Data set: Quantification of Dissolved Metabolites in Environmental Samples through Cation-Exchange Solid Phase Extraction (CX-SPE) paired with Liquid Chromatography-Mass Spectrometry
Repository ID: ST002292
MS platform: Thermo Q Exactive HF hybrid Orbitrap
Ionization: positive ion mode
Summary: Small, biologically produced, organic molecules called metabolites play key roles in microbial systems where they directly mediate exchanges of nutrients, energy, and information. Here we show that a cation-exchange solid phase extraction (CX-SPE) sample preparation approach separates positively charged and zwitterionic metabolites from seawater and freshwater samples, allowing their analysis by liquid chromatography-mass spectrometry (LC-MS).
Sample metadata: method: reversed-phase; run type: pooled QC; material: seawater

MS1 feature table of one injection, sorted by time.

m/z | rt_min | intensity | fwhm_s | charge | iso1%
399.251 | 10.25 | 2.8e5 | 3 | 1 | 20
102.028 | 10.25 | 1.0e5 | 5 | - | -
620.292 | 10.25 | 6.9e4 | 3 | - | -
313.228 | 10.26 | 7.7e4 | 4 | - | -
207.174 | 10.26 | 7.6e4 | 5 | - | -
318.301 | 10.26 | 1.7e5 | 3 | 1 | 23
102.092 | 10.27 | 1.5e5 | 6 | - | -
276.913 | 10.27 | 1.4e5 | 467 | - | -
148.025 | 10.28 | 1.4e5 | 5 | - | -
288.939 | 10.28 | 8.6e4 | 375 | - | -
305.269 | 10.28 | 2.0e5 | 3 | - | -
309.206 | 10.28 | 1.1e5 | 3 | - | -
358.980 | 10.28 | 1.0e5 | 7 | - | -
319.040 | 10.28 | 7.6e4 | 4 | - | -
327.251 | 10.28 | 6.0e4 | 3 | - | -
322.295 | 10.29 | 2.2e5 | 3 | 1 | 19
261.243 | 10.29 | 8.4e4 | 3 | - | -
163.075 | 10.30 | 1.9e5 | 3 | - | -
388.212 | 10.30 | 9.8e4 | 3 | 1 | 36
360.181 | 10.30 | 5.8e4 | 4 | - | -
365.136 | 10.31 | 1.1e5 | 3 | 1 | 29
343.154 | 10.31 | 1.0e5 | 3 | - | -
95.044 | 10.32 | 2.0e5 | 371 | - | -
106.029 | 10.32 | 9.9e4 | 169 | - | -
380.150 | 10.33 | 9.7e4 | 6 | 1 | 22
312.254 | 10.34 | 9.1e4 | 3 | - | -
362.306 | 10.34 | 7.8e4 | 7 | - | -
293.175 | 10.34 | 1.8e5 | 3 | 1 | 16
356.280 | 10.34 | 1.3e5 | 3 | - | -
199.014 | 10.35 | 6.2e4 | 320 | - | -
94.546 | 10.35 | 1.4e5 | 12 | - | -
470.197 | 10.35 | 9.2e4 | 5 | - | -
275.201 | 10.35 | 8.3e4 | 14 | - | -
430.244 | 10.36 | 9.9e4 | 6 | - | -
470.233 | 10.36 | 5.7e4 | 3 | - | -
209.077 | 10.36 | 1.5e5 | 45 | - | -
442.202 | 10.36 | 1.4e5 | 3 | 1 | 37
536.244 | 10.36 | 7.2e4 | 5 | - | -
101.980 | 10.36 | 6.2e4 | 10 | - | -
181.015 | 10.37 | 6.0e4 | 14 | - | -
